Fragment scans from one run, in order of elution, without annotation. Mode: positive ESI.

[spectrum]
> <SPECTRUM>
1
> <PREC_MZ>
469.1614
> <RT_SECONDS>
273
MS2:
* 129.0130 | 10
* 141.1213 | 10
* 163.1172 | 14
* 194.0995 | 10
* 233.0739 | 26
* 233.1499 | 14
* 238.0802 | 9
* 261.1105 | 100
* 262.1132 | 18
* 271.1115 | 10
* 278.2094 | 10
* 348.1528 | 10
* 350.1294 | 10
* 435.2737 | 10

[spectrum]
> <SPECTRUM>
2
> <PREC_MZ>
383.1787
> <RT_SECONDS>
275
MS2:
* 117.0022 | 26
* 121.1003 | 31
* 159.0592 | 27
* 163.0690 | 23
* 178.0144 | 23
* 195.1321 | 26
* 212.1729 | 23
* 237.1503 | 24
* 263.1172 | 30
* 291.1959 | 41
* 293.6918 | 23
* 323.1486 | 100
* 324.1470 | 30
* 381.1903 | 39

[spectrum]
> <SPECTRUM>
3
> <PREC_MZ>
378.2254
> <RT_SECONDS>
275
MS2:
* 93.0695 | 10
* 105.0332 | 10
* 105.0720 | 10
* 112.0908 | 10
* 121.1013 | 100
* 125.1021 | 10
* 149.0627 | 14
* 183.1024 | 19
* 189.1151 | 9
* 230.1388 | 10
* 258.1002 | 11
* 301.1657 | 53
* 359.1836 | 10
* 376.2529 | 14

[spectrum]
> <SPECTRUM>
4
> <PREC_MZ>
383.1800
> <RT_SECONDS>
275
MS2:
* 93.0654 | 13
* 117.0667 | 14
* 121.1005 | 37
* 137.0935 | 13
* 151.1138 | 14
* 172.1397 | 16
* 182.0912 | 16
* 237.1127 | 15
* 265.1889 | 13
* 295.1555 | 15
* 301.1590 | 20
* 323.0809 | 21
* 323.1439 | 100
* 324.1548 | 24

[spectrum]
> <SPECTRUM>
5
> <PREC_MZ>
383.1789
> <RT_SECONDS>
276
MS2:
* 105.0747 | 17
* 108.0502 | 16
* 121.1014 | 24
* 122.1046 | 16
* 129.0560 | 15
* 168.0760 | 18
* 225.1409 | 17
* 242.1431 | 18
* 283.0795 | 16
* 323.1448 | 100
* 329.2588 | 18
* 347.2122 | 20
* 348.2494 | 17
* 365.2689 | 19

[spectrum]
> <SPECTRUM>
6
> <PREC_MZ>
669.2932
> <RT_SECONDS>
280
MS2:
* 141.0733 | 58
* 157.1018 | 49
* 167.0875 | 53
* 169.1019 | 93
* 183.1133 | 71
* 191.1109 | 66
* 337.1025 | 100
* 353.1919 | 86
* 609.2605 | 82
* 610.2508 | 73
* 665.3195 | 58
* 666.3268 | 48
* 667.2521 | 53
* 667.3701 | 66

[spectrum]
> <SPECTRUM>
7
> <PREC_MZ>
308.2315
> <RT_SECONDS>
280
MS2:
* 93.0701 | 31
* 107.0851 | 31
* 117.0689 | 31
* 166.1327 | 40
* 167.1518 | 34
* 193.1228 | 34
* 205.1234 | 100
* 207.1401 | 31
* 217.0871 | 31
* 221.1015 | 31
* 223.1077 | 35
* 225.0692 | 31
* 247.1314 | 35
* 291.1925 | 76

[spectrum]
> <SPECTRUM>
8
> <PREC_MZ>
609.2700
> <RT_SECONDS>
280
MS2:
* 156.0866 | 38
* 183.1141 | 41
* 209.0441 | 47
* 217.0754 | 41
* 245.0646 | 86
* 261.1471 | 41
* 263.0850 | 41
* 351.2576 | 49
* 369.1653 | 59
* 371.2173 | 45
* 387.1642 | 61
* 549.2360 | 54
* 550.2254 | 54
* 607.2940 | 100

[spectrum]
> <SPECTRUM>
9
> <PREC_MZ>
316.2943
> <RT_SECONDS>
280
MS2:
* 95.0932 | 10
* 105.0338 | 30
* 136.0769 | 9
* 149.0608 | 100
* 150.0625 | 15
* 151.0697 | 8
* 171.1419 | 9
* 185.1141 | 11
* 191.1192 | 8
* 245.1392 | 10
* 261.1937 | 8
* 279.1928 | 25
* 280.2630 | 31
* 298.2719 | 13

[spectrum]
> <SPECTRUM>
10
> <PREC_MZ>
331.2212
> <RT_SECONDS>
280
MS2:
* 105.0359 | 13
* 106.0362 | 8
* 125.0963 | 17
* 143.1069 | 18
* 149.0580 | 74
* 171.1014 | 100
* 172.1066 | 14
* 189.1131 | 78
* 190.1156 | 13
* 277.2229 | 8
* 279.1941 | 16
* 279.2324 | 16
* 295.1876 | 14
* 313.2017 | 9

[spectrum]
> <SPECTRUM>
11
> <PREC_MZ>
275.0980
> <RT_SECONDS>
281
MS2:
* 95.0918 | 64
* 105.0351 | 64
* 106.0403 | 72
* 137.0295 | 75
* 143.1052 | 72
* 149.0966 | 75
* 149.1306 | 100
* 163.0785 | 92
* 172.0953 | 94
* 199.0365 | 64
* 204.1264 | 67
* 225.1378 | 72
* 235.1276 | 89
* 255.1284 | 72

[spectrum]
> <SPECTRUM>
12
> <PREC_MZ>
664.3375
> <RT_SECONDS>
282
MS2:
* 169.1029 | 24
* 185.1332 | 16
* 197.0945 | 16
* 227.1413 | 33
* 228.1443 | 20
* 287.1623 | 71
* 347.1849 | 27
* 348.1912 | 20
* 467.2261 | 26
* 468.2396 | 19
* 527.2500 | 100
* 528.2562 | 22
* 587.2658 | 23
* 588.2869 | 18

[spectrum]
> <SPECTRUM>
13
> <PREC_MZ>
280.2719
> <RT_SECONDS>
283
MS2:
* 111.0449 | 63
* 117.0581 | 67
* 121.1003 | 100
* 123.0842 | 63
* 132.0503 | 52
* 133.0989 | 52
* 141.0646 | 52
* 153.0903 | 61
* 163.0709 | 76
* 188.0202 | 57
* 233.0437 | 54
* 248.2292 | 63
* 278.1808 | 57
* 278.2458 | 89

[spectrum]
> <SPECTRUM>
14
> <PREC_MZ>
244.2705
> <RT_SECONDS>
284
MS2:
* 97.9905 | 54
* 105.0690 | 64
* 107.0336 | 64
* 117.0194 | 62
* 123.0975 | 62
* 145.0855 | 62
* 147.0754 | 100
* 155.0697 | 62
* 159.1149 | 54
* 163.0918 | 56
* 192.0659 | 59
* 209.1541 | 64
* 210.0638 | 59
* 226.0786 | 64

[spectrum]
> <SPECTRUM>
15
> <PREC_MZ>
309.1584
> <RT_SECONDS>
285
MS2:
* 133.0645 | 40
* 137.0583 | 67
* 147.0435 | 51
* 147.0780 | 58
* 162.0646 | 46
* 163.0727 | 32
* 185.0965 | 44
* 207.0780 | 31
* 235.0770 | 38
* 249.1288 | 41
* 255.1020 | 32
* 277.1225 | 100
* 289.1765 | 37
* 293.2065 | 26

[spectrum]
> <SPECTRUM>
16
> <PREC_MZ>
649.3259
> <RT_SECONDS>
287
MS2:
* 111.0445 | 28
* 113.0583 | 10
* 119.0825 | 8
* 127.0742 | 20
* 137.0573 | 7
* 155.0706 | 100
* 156.0746 | 20
* 173.0793 | 24
* 217.1061 | 20
* 261.1342 | 7
* 337.1048 | 12
* 467.2298 | 9
* 468.2384 | 10
* 605.2833 | 22

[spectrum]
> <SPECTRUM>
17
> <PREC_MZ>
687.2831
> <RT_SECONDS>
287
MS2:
* 117.0775 | 73
* 157.0993 | 62
* 191.1082 | 62
* 200.0871 | 69
* 255.1062 | 69
* 255.1538 | 100
* 344.1290 | 60
* 347.1460 | 69
* 378.1684 | 60
* 408.9021 | 78
* 449.2466 | 67
* 492.8299 | 60
* 515.7258 | 64
* 532.2888 | 80

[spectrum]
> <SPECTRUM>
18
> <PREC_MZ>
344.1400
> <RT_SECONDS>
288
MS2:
* 105.0330 | 43
* 106.0386 | 14
* 155.0709 | 8
* 163.0749 | 100
* 164.0784 | 21
* 173.0775 | 11
* 183.0961 | 10
* 189.1132 | 10
* 240.2311 | 7
* 251.0767 | 8
* 253.0873 | 8
* 309.1983 | 19
* 325.2433 | 8
* 327.2161 | 19

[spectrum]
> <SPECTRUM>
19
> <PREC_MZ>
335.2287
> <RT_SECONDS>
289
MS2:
* 129.0944 | 23
* 149.0593 | 56
* 150.0619 | 40
* 168.1404 | 28
* 183.1365 | 34
* 189.1616 | 24
* 220.2214 | 27
* 223.0999 | 51
* 239.0988 | 25
* 255.0269 | 24
* 261.1343 | 25
* 280.2030 | 27
* 316.2796 | 31
* 333.2020 | 100

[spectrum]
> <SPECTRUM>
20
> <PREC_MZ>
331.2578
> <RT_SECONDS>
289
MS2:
* 105.0331 | 13
* 106.0751 | 9
* 149.0592 | 100
* 150.0639 | 20
* 155.0697 | 13
* 159.0844 | 9
* 167.1091 | 13
* 171.1023 | 12
* 179.1437 | 13
* 294.2139 | 12
* 312.1597 | 9
* 315.1988 | 12
* 319.1295 | 9
* 329.1700 | 13

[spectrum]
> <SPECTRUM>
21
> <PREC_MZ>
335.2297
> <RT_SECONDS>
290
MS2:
* 123.1217 | 34
* 132.0480 | 23
* 149.0578 | 43
* 149.0966 | 26
* 155.1044 | 24
* 181.0462 | 24
* 191.0752 | 26
* 256.1267 | 26
* 263.1413 | 28
* 279.2319 | 24
* 280.2471 | 24
* 319.1814 | 30
* 329.1600 | 24
* 333.2029 | 100

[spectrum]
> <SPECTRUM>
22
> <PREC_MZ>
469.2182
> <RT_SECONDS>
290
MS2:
* 91.0593 | 33
* 119.0843 | 96
* 121.0609 | 33
* 137.0598 | 36
* 139.0854 | 37
* 143.0839 | 33
* 189.0740 | 33
* 228.0592 | 36
* 233.0798 | 44
* 261.1078 | 100
* 285.1070 | 32
* 347.1481 | 39
* 409.1805 | 76
* 467.2964 | 39

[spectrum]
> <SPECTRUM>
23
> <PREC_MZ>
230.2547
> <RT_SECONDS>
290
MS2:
* 105.0343 | 67
* 109.1027 | 38
* 129.0672 | 35
* 130.1222 | 40
* 133.1035 | 35
* 149.0579 | 100
* 151.0722 | 43
* 155.1440 | 45
* 163.9368 | 37
* 186.9474 | 38
* 187.1242 | 43
* 196.1409 | 38
* 210.1532 | 37
* 211.1228 | 38

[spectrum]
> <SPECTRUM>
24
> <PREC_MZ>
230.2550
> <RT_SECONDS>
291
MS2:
* 76.9881 | 17
* 105.0329 | 72
* 116.0277 | 22
* 128.9498 | 20
* 130.1196 | 17
* 139.0104 | 18
* 146.0387 | 21
* 149.0594 | 100
* 186.0649 | 20
* 200.0955 | 20
* 211.0997 | 33
* 212.2355 | 51
* 221.0956 | 20
* 228.2725 | 28

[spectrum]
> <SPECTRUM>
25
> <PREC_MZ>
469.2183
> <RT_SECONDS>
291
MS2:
* 93.0682 | 13
* 119.0870 | 27
* 141.1165 | 15
* 147.1171 | 19
* 171.1211 | 14
* 208.1345 | 16
* 233.0783 | 24
* 246.1228 | 15
* 261.1077 | 55
* 341.1796 | 14
* 388.1985 | 14
* 409.1820 | 100
* 433.2526 | 19
* 435.2726 | 20

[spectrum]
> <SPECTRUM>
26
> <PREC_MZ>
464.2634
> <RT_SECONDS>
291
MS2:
* 91.0549 | 7
* 105.0701 | 14
* 106.0719 | 14
* 117.0709 | 11
* 119.0843 | 19
* 147.1168 | 100
* 148.1205 | 8
* 165.1285 | 11
* 207.1393 | 29
* 208.1407 | 7
* 327.1779 | 20
* 387.1996 | 67
* 388.2052 | 10
* 461.2527 | 7

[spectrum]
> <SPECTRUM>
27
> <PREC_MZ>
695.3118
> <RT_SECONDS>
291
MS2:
* 131.0854 | 81
* 141.0708 | 80
* 169.0973 | 100
* 170.1044 | 78
* 366.1357 | 65
* 387.9283 | 61
* 408.1626 | 56
* 433.1956 | 56
* 441.7678 | 59
* 457.3153 | 56
* 479.2497 | 65
* 560.0565 | 59
* 692.3350 | 65
* 693.3851 | 70

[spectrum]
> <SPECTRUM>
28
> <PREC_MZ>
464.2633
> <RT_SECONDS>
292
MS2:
* 105.0702 | 29
* 119.0841 | 19
* 147.1168 | 100
* 148.1186 | 20
* 207.1359 | 45
* 225.1511 | 12
* 253.1534 | 11
* 267.1616 | 10
* 268.1590 | 10
* 285.1446 | 12
* 327.1785 | 19
* 371.7421 | 10
* 387.2020 | 98
* 388.2039 | 16

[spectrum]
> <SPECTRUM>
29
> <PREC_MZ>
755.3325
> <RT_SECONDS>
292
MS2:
* 105.0691 | 66
* 117.0718 | 94
* 129.0713 | 68
* 143.0893 | 60
* 155.0844 | 58
* 157.0976 | 74
* 167.0866 | 65
* 169.0983 | 74
* 195.1136 | 68
* 253.1582 | 100
* 254.1629 | 66
* 271.1667 | 55
* 335.1490 | 74
* 554.2692 | 66

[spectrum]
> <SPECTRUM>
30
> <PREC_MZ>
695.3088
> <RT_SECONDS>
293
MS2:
* 105.0699 | 64
* 107.0850 | 53
* 128.0592 | 55
* 129.0717 | 57
* 169.1028 | 66
* 180.0923 | 53
* 240.9438 | 53
* 286.1351 | 55
* 365.1439 | 72
* 366.1545 | 100
* 455.1954 | 62
* 558.8428 | 68
* 677.5505 | 64
* 693.3719 | 89

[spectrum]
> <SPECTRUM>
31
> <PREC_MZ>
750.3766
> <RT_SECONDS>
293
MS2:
* 123.0819 | 16
* 129.0702 | 16
* 193.1005 | 19
* 195.1159 | 30
* 209.1359 | 28
* 253.1592 | 37
* 313.1782 | 41
* 373.1970 | 31
* 494.2408 | 17
* 553.2708 | 26
* 554.2668 | 19
* 613.2856 | 100
* 614.2797 | 22
* 673.3035 | 40

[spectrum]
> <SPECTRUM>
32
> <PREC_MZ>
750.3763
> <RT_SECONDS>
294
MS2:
* 117.0711 | 31
* 128.0577 | 27
* 131.0828 | 49
* 173.0932 | 25
* 195.1172 | 31
* 253.1563 | 36
* 255.1317 | 30
* 313.1807 | 35
* 373.2067 | 25
* 433.2159 | 33
* 553.2635 | 60
* 613.2841 | 100
* 614.2875 | 50
* 673.2979 | 49

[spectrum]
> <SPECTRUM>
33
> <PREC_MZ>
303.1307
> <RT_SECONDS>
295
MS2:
* 109.1027 | 25
* 113.0604 | 35
* 121.1014 | 25
* 125.0576 | 26
* 141.0906 | 27
* 161.0491 | 25
* 167.1107 | 24
* 178.0940 | 30
* 183.0988 | 24
* 219.1104 | 25
* 220.2214 | 27
* 261.1138 | 26
* 287.2028 | 100
* 301.1491 | 56

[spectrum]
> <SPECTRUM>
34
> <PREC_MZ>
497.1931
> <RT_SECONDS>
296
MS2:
* 123.1129 | 9
* 195.1063 | 7
* 207.1402 | 7
* 227.1172 | 7
* 259.0934 | 17
* 261.1104 | 100
* 262.1153 | 10
* 267.1632 | 8
* 295.1861 | 10
* 297.0783 | 7
* 367.1506 | 7
* 409.2720 | 10
* 445.2926 | 9
* 477.2720 | 8

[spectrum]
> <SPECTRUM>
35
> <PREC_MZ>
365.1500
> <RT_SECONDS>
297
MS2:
* 109.1006 | 40
* 125.0553 | 35
* 156.1163 | 43
* 183.0637 | 38
* 187.0670 | 43
* 187.1051 | 35
* 197.0637 | 44
* 243.1008 | 35
* 253.1567 | 44
* 255.0521 | 35
* 297.1469 | 38
* 315.0963 | 41
* 348.2489 | 100
* 349.2535 | 65

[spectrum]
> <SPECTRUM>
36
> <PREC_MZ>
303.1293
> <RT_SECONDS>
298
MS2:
* 105.0720 | 24
* 113.0951 | 26
* 137.1366 | 26
* 143.0743 | 29
* 149.0578 | 100
* 163.0748 | 64
* 164.0735 | 25
* 243.1078 | 46
* 245.1165 | 24
* 264.1989 | 26
* 267.1904 | 26
* 281.1756 | 25
* 288.2142 | 24
* 301.1313 | 24

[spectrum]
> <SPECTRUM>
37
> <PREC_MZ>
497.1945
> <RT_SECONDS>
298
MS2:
* 137.0621 | 12
* 149.0942 | 13
* 153.0976 | 10
* 170.1160 | 11
* 199.1291 | 11
* 201.1685 | 11
* 227.1262 | 15
* 259.1650 | 10
* 261.1100 | 100
* 262.1145 | 32
* 325.2021 | 11
* 447.2932 | 13
* 452.4722 | 12
* 495.2820 | 13

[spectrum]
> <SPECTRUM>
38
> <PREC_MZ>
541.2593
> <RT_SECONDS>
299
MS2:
* 142.0890 | 8
* 178.0542 | 8
* 261.1089 | 68
* 261.1543 | 8
* 262.1168 | 9
* 301.1378 | 13
* 302.1405 | 8
* 303.1191 | 100
* 304.1215 | 21
* 305.1266 | 9
* 439.7640 | 9
* 498.4887 | 11
* 505.3491 | 10
* 507.3520 | 9

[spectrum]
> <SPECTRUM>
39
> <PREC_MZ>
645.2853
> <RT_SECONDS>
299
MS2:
* 125.0576 | 9
* 163.0753 | 13
* 167.0361 | 9
* 178.0382 | 9
* 301.1383 | 14
* 303.1221 | 50
* 304.1292 | 12
* 305.1235 | 8
* 330.2954 | 10
* 349.2406 | 9
* 365.1340 | 100
* 366.1397 | 23
* 444.6897 | 9
* 493.7838 | 9

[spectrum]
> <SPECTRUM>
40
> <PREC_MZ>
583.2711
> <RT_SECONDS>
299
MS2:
* 125.0954 | 8
* 195.1258 | 8
* 213.0426 | 8
* 215.2074 | 7
* 301.1414 | 31
* 302.1357 | 11
* 303.1201 | 100
* 304.1244 | 8
* 305.1265 | 9
* 305.1681 | 8
* 323.1808 | 7
* 339.2541 | 7
* 366.1205 | 7
* 580.3475 | 7

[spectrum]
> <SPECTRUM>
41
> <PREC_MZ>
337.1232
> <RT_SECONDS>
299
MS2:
* 93.0701 | 37
* 139.0409 | 27
* 155.1242 | 26
* 169.0983 | 29
* 175.0844 | 26
* 177.0897 | 27
* 193.1256 | 26
* 196.1437 | 29
* 259.9627 | 32
* 262.1312 | 29
* 276.1933 | 30
* 317.2495 | 36
* 320.2223 | 27
* 335.2183 | 100

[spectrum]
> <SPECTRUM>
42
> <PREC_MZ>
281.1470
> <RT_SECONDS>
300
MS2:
* 95.0971 | 5
* 99.0810 | 8
* 101.0593 | 15
* 105.0334 | 51
* 106.0362 | 7
* 135.1147 | 7
* 137.0993 | 4
* 149.0213 | 5
* 163.0754 | 100
* 163.1527 | 7
* 164.0799 | 20
* 196.1492 | 4
* 261.2251 | 6
* 279.1620 | 6

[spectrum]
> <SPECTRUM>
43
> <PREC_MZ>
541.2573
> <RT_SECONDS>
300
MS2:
* 141.0867 | 9
* 259.0984 | 10
* 261.1108 | 47
* 262.1072 | 9
* 268.1663 | 9
* 301.1387 | 39
* 303.1193 | 100
* 304.1211 | 26
* 333.2017 | 11
* 489.3383 | 9
* 498.4849 | 12
* 507.4953 | 9
* 523.3502 | 9
* 538.3732 | 9

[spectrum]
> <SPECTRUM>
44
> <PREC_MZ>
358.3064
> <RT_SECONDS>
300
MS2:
* 105.0337 | 43
* 125.0998 | 10
* 155.1068 | 8
* 163.0746 | 100
* 164.0770 | 9
* 171.0997 | 12
* 179.0638 | 9
* 205.0963 | 9
* 287.1215 | 9
* 293.2148 | 9
* 298.0833 | 9
* 299.1760 | 9
* 299.2198 | 13
* 300.2213 | 10

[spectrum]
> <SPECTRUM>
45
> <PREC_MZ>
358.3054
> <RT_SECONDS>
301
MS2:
* 105.0333 | 29
* 105.0679 | 7
* 131.0855 | 8
* 133.1011 | 7
* 163.0754 | 100
* 164.0787 | 12
* 169.9034 | 8
* 179.0670 | 7
* 203.1759 | 7
* 227.1382 | 7
* 229.1173 | 8
* 299.2162 | 9
* 308.1605 | 9
* 330.2177 | 7

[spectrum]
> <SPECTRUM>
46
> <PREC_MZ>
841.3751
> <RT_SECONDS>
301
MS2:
* 129.0748 | 60
* 157.0170 | 51
* 168.9845 | 60
* 199.1105 | 68
* 219.1211 | 58
* 221.1238 | 68
* 279.1765 | 100
* 347.8819 | 53
* 361.1609 | 60
* 550.8201 | 51
* 553.3336 | 51
* 601.2640 | 51
* 610.9385 | 51
* 838.4178 | 66

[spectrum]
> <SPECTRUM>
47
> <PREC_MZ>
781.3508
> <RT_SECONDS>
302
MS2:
* 133.0988 | 53
* 179.0825 | 68
* 183.1202 | 85
* 195.1175 | 83
* 207.1162 | 100
* 211.1112 | 64
* 215.1169 | 57
* 241.0952 | 49
* 311.1486 | 49
* 343.1511 | 57
* 389.2296 | 55
* 456.2783 | 49
* 481.2323 | 49
* 693.7220 | 49

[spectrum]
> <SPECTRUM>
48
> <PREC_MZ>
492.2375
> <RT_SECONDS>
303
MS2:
* 105.0343 | 29
* 117.0910 | 56
* 149.0596 | 100
* 150.0629 | 12
* 193.0553 | 7
* 193.0856 | 47
* 194.0893 | 10
* 207.0675 | 11
* 211.0949 | 14
* 265.1059 | 23
* 341.1022 | 60
* 399.1432 | 8
* 475.1953 | 8
* 490.3231 | 7

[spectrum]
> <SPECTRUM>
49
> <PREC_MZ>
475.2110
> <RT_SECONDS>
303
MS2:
* 105.0341 | 24
* 117.0911 | 19
* 118.0951 | 12
* 149.0204 | 10
* 149.0593 | 100
* 150.0627 | 18
* 163.0772 | 9
* 173.1318 | 10
* 174.1332 | 16
* 193.0850 | 50
* 233.1596 | 11
* 399.1362 | 20
* 473.2269 | 10
* 473.2859 | 9

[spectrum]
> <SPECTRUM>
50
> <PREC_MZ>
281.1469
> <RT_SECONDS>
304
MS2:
* 96.0903 | 9
* 101.0582 | 17
* 105.0317 | 63
* 109.0549 | 10
* 137.1342 | 11
* 163.0753 | 100
* 163.1476 | 9
* 167.1003 | 9
* 203.1815 | 11
* 207.0716 | 9
* 241.1476 | 9
* 264.2020 | 10
* 279.1993 | 13
* 279.2296 | 14

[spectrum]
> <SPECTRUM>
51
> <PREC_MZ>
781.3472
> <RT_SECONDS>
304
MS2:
* 119.0868 | 100
* 167.0926 | 100
* 219.1367 | 71
* 225.1497 | 76
* 231.1443 | 74
* 245.1566 | 92
* 279.1701 | 74
* 289.1365 | 74
* 315.1033 | 90
* 395.6500 | 76
* 415.2390 | 100
* 501.0076 | 76
* 572.1866 | 76
* 779.4387 | 95

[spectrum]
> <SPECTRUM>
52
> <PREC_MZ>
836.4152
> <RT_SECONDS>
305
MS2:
* 95.0516 | 25
* 117.0673 | 33
* 143.0830 | 35
* 195.1152 | 27
* 221.1300 | 42
* 225.1266 | 29
* 279.1746 | 36
* 357.2023 | 34
* 459.2359 | 38
* 519.2565 | 29
* 699.3224 | 100
* 700.3266 | 50
* 759.3495 | 41
* 760.3613 | 29

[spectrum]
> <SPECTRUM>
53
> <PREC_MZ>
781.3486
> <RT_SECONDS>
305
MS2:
* 99.0859 | 71
* 107.0892 | 68
* 117.0731 | 71
* 123.0908 | 95
* 195.1152 | 68
* 221.1311 | 89
* 237.1809 | 68
* 289.1839 | 76
* 325.2000 | 71
* 334.1983 | 74
* 498.0302 | 84
* 604.2776 | 76
* 686.4042 | 71
* 765.5095 | 100

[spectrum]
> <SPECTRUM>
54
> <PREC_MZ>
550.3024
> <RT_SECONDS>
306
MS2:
* 117.0693 | 21
* 118.0766 | 12
* 119.0841 | 13
* 131.0850 | 36
* 145.1009 | 15
* 173.1321 | 75
* 233.1532 | 94
* 234.1562 | 17
* 293.1715 | 15
* 311.1888 | 16
* 413.2191 | 17
* 473.2380 | 100
* 474.2388 | 38
* 547.3631 | 17

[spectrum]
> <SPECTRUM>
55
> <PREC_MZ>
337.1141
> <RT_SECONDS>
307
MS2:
* 107.0851 | 14
* 121.1003 | 16
* 123.0027 | 15
* 140.1216 | 16
* 141.0646 | 14
* 151.0771 | 16
* 161.0945 | 14
* 197.1308 | 13
* 204.1464 | 16
* 248.2142 | 14
* 261.1311 | 17
* 292.1978 | 14
* 334.1354 | 15
* 335.2187 | 100

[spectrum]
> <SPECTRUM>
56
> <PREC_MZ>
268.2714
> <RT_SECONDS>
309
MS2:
* 96.0944 | 73
* 110.9841 | 52
* 125.0976 | 46
* 133.0645 | 46
* 135.0790 | 50
* 150.0402 | 46
* 169.0521 | 48
* 190.1089 | 58
* 214.0772 | 58
* 227.0903 | 52
* 236.0873 | 100
* 245.0909 | 60
* 251.2038 | 69
* 254.0990 | 92

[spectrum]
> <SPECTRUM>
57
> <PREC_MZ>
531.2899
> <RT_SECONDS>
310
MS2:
* 119.0851 | 100
* 120.0890 | 14
* 133.0638 | 18
* 207.0992 | 6
* 235.1469 | 5
* 243.0999 | 6
* 261.1111 | 5
* 263.1266 | 18
* 264.1319 | 12
* 307.1209 | 5
* 397.2012 | 10
* 398.2026 | 6
* 411.1805 | 7
* 529.3331 | 6

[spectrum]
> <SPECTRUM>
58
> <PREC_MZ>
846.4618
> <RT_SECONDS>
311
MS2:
* 117.0732 | 17
* 119.0850 | 27
* 135.0812 | 24
* 209.1356 | 16
* 415.2119 | 100
* 416.2120 | 64
* 417.2127 | 16
* 432.2346 | 40
* 437.1930 | 89
* 438.1960 | 22
* 485.2557 | 16
* 842.3408 | 40
* 843.3470 | 35
* 844.3596 | 19

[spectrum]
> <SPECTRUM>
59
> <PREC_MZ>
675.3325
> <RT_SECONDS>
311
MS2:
* 110.0686 | 8
* 120.9275 | 10
* 137.0784 | 9
* 151.1089 | 9
* 219.7967 | 9
* 243.1024 | 9
* 277.2121 | 11
* 333.1998 | 12
* 337.0977 | 16
* 365.1342 | 43
* 437.1927 | 100
* 438.2001 | 33
* 536.3611 | 9
* 675.3376 | 11

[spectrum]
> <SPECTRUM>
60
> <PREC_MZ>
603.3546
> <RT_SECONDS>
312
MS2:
* 125.0963 | 19
* 261.1088 | 28
* 262.1118 | 17
* 293.2160 | 12
* 357.2440 | 11
* 365.1339 | 100
* 366.1414 | 38
* 367.1401 | 11
* 397.2243 | 20
* 415.2305 | 22
* 522.6942 | 10
* 567.3207 | 17
* 585.3269 | 15
* 601.3477 | 10

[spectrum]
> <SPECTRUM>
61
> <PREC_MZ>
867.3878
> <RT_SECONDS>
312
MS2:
* 95.0498 | 84
* 169.1035 | 69
* 211.1534 | 69
* 227.1313 | 52
* 307.1631 | 58
* 447.1945 | 48
* 484.4569 | 48
* 486.2463 | 50
* 507.2296 | 94
* 532.2292 | 47
* 556.3267 | 58
* 567.2505 | 47
* 627.2722 | 100
* 628.2934 | 52

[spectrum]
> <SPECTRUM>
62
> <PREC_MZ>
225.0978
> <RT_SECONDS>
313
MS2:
* 95.0913 | 10
* 105.0342 | 24
* 105.0659 | 8
* 109.0633 | 12
* 113.0973 | 8
* 129.0244 | 9
* 149.0595 | 13
* 156.9971 | 9
* 165.0686 | 27
* 179.1517 | 10
* 193.1008 | 11
* 197.0963 | 100
* 198.0994 | 19
* 223.0929 | 16

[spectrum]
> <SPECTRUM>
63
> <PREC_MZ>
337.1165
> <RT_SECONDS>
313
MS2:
* 97.0676 | 6
* 105.0720 | 4
* 142.1554 | 5
* 161.0970 | 5
* 175.1108 | 4
* 181.1132 | 4
* 195.0988 | 9
* 205.1232 | 5
* 208.1346 | 6
* 218.8456 | 5
* 249.9904 | 5
* 279.0991 | 10
* 303.2126 | 5
* 335.2197 | 100

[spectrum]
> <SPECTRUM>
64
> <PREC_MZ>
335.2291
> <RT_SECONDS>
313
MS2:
* 105.0345 | 40
* 123.0843 | 26
* 126.1362 | 24
* 148.1295 | 26
* 149.0601 | 100
* 150.0645 | 44
* 162.0271 | 25
* 179.0054 | 25
* 195.1011 | 25
* 280.2375 | 25
* 285.0668 | 25
* 302.2138 | 26
* 317.2155 | 40
* 333.1679 | 45

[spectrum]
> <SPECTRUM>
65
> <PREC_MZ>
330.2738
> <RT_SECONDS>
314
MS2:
* 96.0672 | 10
* 105.0334 | 27
* 111.0795 | 12
* 123.1173 | 11
* 139.1108 | 18
* 149.0590 | 100
* 149.1322 | 13
* 155.1011 | 14
* 231.2049 | 15
* 277.2177 | 29
* 278.2191 | 19
* 295.2249 | 61
* 296.2285 | 19
* 297.2409 | 14

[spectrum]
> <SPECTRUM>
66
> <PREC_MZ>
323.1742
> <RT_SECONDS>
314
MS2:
* 107.0476 | 22
* 133.0653 | 24
* 151.0738 | 34
* 157.1020 | 22
* 176.0831 | 43
* 177.0921 | 28
* 185.0957 | 30
* 193.0952 | 23
* 227.1097 | 20
* 259.1675 | 50
* 269.1157 | 26
* 291.1403 | 31
* 321.1072 | 100
* 321.2029 | 46

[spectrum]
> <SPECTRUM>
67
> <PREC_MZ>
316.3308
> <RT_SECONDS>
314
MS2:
* 105.0340 | 37
* 106.0493 | 14
* 113.0994 | 11
* 125.0999 | 12
* 141.0882 | 12
* 149.0592 | 100
* 151.1098 | 16
* 163.0749 | 90
* 209.1533 | 15
* 263.1998 | 16
* 279.2301 | 24
* 280.0732 | 11
* 281.2109 | 53
* 282.2144 | 21

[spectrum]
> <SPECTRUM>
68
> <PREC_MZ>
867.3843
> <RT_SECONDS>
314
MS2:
* 142.0744 | 52
* 143.0848 | 65
* 166.0773 | 54
* 201.0502 | 60
* 204.0953 | 54
* 207.1175 | 52
* 219.1133 | 52
* 299.1658 | 58
* 369.2126 | 54
* 410.0932 | 62
* 484.2731 | 52
* 555.2549 | 83
* 567.2676 | 62
* 786.3675 | 100

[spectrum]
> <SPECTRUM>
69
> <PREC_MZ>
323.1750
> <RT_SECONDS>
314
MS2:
* 107.0500 | 5
* 133.0632 | 5
* 176.0845 | 9
* 189.0910 | 4
* 321.1093 | 100
* 321.2040 | 20

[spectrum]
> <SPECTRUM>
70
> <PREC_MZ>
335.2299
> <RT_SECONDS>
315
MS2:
* 121.1025 | 75
* 133.1035 | 75
* 149.0592 | 75
* 149.9769 | 81
* 150.0606 | 91
* 153.0927 | 91
* 175.0766 | 100
* 181.1266 | 84
* 238.1067 | 81
* 273.2306 | 72
* 311.1627 | 75
* 315.1882 | 78
* 332.1647 | 75
* 333.2037 | 88

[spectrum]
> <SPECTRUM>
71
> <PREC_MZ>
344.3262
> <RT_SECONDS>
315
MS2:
* 105.0334 | 42
* 106.0362 | 12
* 123.1262 | 8
* 130.0502 | 12
* 136.0838 | 7
* 147.0769 | 11
* 163.0754 | 100
* 163.1325 | 8
* 164.0780 | 11
* 203.1269 | 13
* 203.1816 | 7
* 207.1747 | 8
* 308.2933 | 12
* 327.3012 | 9

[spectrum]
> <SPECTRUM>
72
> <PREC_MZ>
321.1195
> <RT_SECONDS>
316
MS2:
* 115.1574 | 48
* 119.0869 | 48
* 137.0273 | 52
* 143.1006 | 52
* 184.0579 | 50
* 205.8004 | 50
* 226.1116 | 52
* 227.1204 | 50
* 259.1716 | 50
* 263.1400 | 65
* 274.1913 | 50
* 279.1566 | 100
* 305.2473 | 58
* 319.0905 | 65

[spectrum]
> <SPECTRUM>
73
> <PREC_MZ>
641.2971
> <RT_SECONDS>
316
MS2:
* 105.0684 | 73
* 117.0710 | 89
* 119.0848 | 65
* 125.0599 | 68
* 128.0622 | 63
* 129.0697 | 100
* 133.0966 | 39
* 143.0840 | 54
* 155.1044 | 39
* 199.1496 | 47
* 337.1018 | 40
* 560.2806 | 41
* 638.3212 | 39
* 639.2587 | 46

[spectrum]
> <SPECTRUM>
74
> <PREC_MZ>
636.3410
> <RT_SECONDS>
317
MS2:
* 95.0864 | 21
* 117.0691 | 19
* 128.0621 | 12
* 129.0692 | 29
* 143.0871 | 17
* 157.0999 | 22
* 199.1470 | 49
* 259.1698 | 87
* 260.1724 | 18
* 319.1915 | 46
* 320.1949 | 24
* 365.1343 | 16
* 559.2748 | 100
* 560.2761 | 46

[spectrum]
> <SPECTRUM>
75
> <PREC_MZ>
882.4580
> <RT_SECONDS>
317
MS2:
* 130.0790 | 34
* 155.0716 | 100
* 157.0993 | 25
* 173.0834 | 32
* 199.1001 | 23
* 217.1103 | 46
* 219.1013 | 28
* 261.1312 | 28
* 345.1521 | 28
* 523.2264 | 23
* 589.3027 | 22
* 759.3389 | 23
* 865.4070 | 85
* 866.4009 | 56

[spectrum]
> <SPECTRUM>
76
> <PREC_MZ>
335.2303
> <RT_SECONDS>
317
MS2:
* 105.0700 | 46
* 142.1341 | 28
* 149.0603 | 100
* 150.0609 | 43
* 151.1121 | 27
* 171.0302 | 31
* 194.0746 | 29
* 203.1023 | 28
* 233.1531 | 29
* 261.1075 | 37
* 297.2137 | 28
* 301.2248 | 43
* 317.1789 | 28
* 333.1982 | 57

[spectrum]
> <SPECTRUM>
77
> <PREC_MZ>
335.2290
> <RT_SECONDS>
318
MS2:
* 108.0420 | 47
* 150.0648 | 83
* 192.1047 | 45
* 195.1259 | 45
* 227.1833 | 49
* 235.0851 | 53
* 273.1256 | 45
* 288.1402 | 57
* 293.1811 | 64
* 293.2321 | 45
* 303.1156 | 62
* 317.2037 | 47
* 333.1637 | 94
* 333.2073 | 100

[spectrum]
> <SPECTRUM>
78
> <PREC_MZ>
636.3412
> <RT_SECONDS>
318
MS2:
* 96.0360 | 15
* 143.0862 | 16
* 145.1004 | 11
* 171.1212 | 13
* 199.1474 | 22
* 259.1683 | 84
* 260.1721 | 12
* 319.1887 | 28
* 365.1333 | 13
* 379.2146 | 13
* 499.2538 | 14
* 559.2764 | 100
* 560.2840 | 19
* 636.3337 | 15

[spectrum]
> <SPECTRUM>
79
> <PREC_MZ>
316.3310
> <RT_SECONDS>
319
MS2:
* 105.0330 | 19
* 106.0869 | 5
* 137.1344 | 4
* 138.1351 | 4
* 149.0601 | 100
* 150.0636 | 8
* 155.1048 | 11
* 185.1142 | 5
* 227.0694 | 4
* 282.2171 | 5
* 301.2183 | 11

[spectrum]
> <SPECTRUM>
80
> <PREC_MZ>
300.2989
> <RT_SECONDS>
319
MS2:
* 105.0307 | 12
* 107.0522 | 8
* 137.1297 | 11
* 142.1294 | 7
* 148.8686 | 7
* 159.0017 | 8
* 171.0198 | 8
* 252.2705 | 16
* 264.2631 | 15
* 265.2729 | 8
* 281.9065 | 7
* 282.2785 | 100
* 283.2770 | 20
* 284.2873 | 10

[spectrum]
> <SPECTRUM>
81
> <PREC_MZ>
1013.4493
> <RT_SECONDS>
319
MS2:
* 117.0689 | 61
* 147.0823 | 48
* 195.1176 | 73
* 347.1186 | 40
* 456.2150 | 48
* 533.2529 | 48
* 593.2734 | 100
* 597.6830 | 40
* 703.3924 | 46
* 713.3115 | 54
* 737.3318 | 42
* 774.3492 | 49
* 893.3728 | 49
* 1011.4357 | 60

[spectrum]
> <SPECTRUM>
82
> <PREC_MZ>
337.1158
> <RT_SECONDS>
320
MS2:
* 107.0871 | 7
* 116.0792 | 6
* 119.0543 | 6
* 133.1080 | 6
* 164.0811 | 6
* 165.1265 | 11
* 195.1020 | 6
* 225.1050 | 7
* 246.1072 | 7
* 250.0753 | 7
* 271.2686 | 6
* 317.1943 | 7
* 335.2177 | 100
* 335.2666 | 8

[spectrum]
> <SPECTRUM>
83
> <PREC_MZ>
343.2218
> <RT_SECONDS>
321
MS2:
* 105.0342 | 94
* 106.0384 | 12
* 149.0577 | 44
* 155.1087 | 15
* 163.0754 | 100
* 163.1121 | 14
* 164.0735 | 17
* 227.1220 | 18
* 265.0172 | 21
* 267.0155 | 13
* 283.0268 | 42
* 285.0283 | 10
* 325.1989 | 36
* 341.2604 | 10

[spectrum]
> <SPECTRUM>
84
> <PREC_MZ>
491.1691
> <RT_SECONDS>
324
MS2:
* 105.0337 | 12
* 149.0597 | 15
* 334.0964 | 100
* 335.0987 | 8
* 371.0807 | 6
* 475.1056 | 12

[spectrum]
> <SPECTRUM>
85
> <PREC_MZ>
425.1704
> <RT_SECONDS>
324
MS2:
* 97.1067 | 63
* 149.0622 | 58
* 150.0985 | 68
* 157.0867 | 58
* 182.0884 | 58
* 197.0246 | 71
* 211.0794 | 61
* 220.9861 | 63
* 244.0837 | 63
* 265.1433 | 61
* 279.2317 | 58
* 296.0955 | 58
* 407.2951 | 100
* 409.1914 | 58

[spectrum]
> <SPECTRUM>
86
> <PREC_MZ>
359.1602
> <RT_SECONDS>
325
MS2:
* 105.0333 | 31
* 149.0597 | 100
* 150.0623 | 7
* 163.0749 | 14

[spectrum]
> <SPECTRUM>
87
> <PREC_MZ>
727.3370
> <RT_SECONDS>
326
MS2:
* 129.0714 | 68
* 131.0831 | 45
* 141.0636 | 45
* 169.1005 | 49
* 197.1315 | 63
* 225.1610 | 100
* 243.1837 | 53
* 285.1881 | 47
* 367.1750 | 60
* 416.0660 | 51
* 417.0684 | 45
* 465.2498 | 45
* 667.2970 | 47
* 724.3656 | 57

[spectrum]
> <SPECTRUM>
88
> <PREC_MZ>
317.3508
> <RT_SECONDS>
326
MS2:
* 105.0338 | 46
* 106.0376 | 4
* 149.0596 | 100
* 150.0624 | 18
* 163.1497 | 5
* 245.2256 | 7
* 263.2375 | 7

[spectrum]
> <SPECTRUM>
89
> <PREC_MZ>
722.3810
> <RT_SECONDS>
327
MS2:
* 141.0693 | 16
* 145.1011 | 19
* 183.1207 | 14
* 225.1642 | 34
* 226.1687 | 15
* 285.1841 | 68
* 286.1908 | 23
* 345.2038 | 50
* 346.2096 | 17
* 405.2249 | 27
* 465.2476 | 19
* 585.2956 | 19
* 645.3109 | 100
* 646.3149 | 70

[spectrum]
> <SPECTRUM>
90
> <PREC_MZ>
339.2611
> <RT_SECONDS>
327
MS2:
* 337.1046 | 100

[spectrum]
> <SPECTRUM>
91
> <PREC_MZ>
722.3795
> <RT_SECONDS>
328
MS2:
* 143.0813 | 12
* 145.0995 | 14
* 159.1188 | 13
* 169.1001 | 15
* 183.1196 | 13
* 225.1623 | 23
* 226.1614 | 15
* 285.1835 | 35
* 345.2059 | 55
* 346.2102 | 15
* 405.2262 | 41
* 645.3124 | 100
* 646.3219 | 47
* 647.3190 | 16

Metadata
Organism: Homo sapiens
Instrument: maXis
Preparation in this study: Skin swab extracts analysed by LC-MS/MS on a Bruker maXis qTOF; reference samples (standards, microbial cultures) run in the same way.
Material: skin swab
Title: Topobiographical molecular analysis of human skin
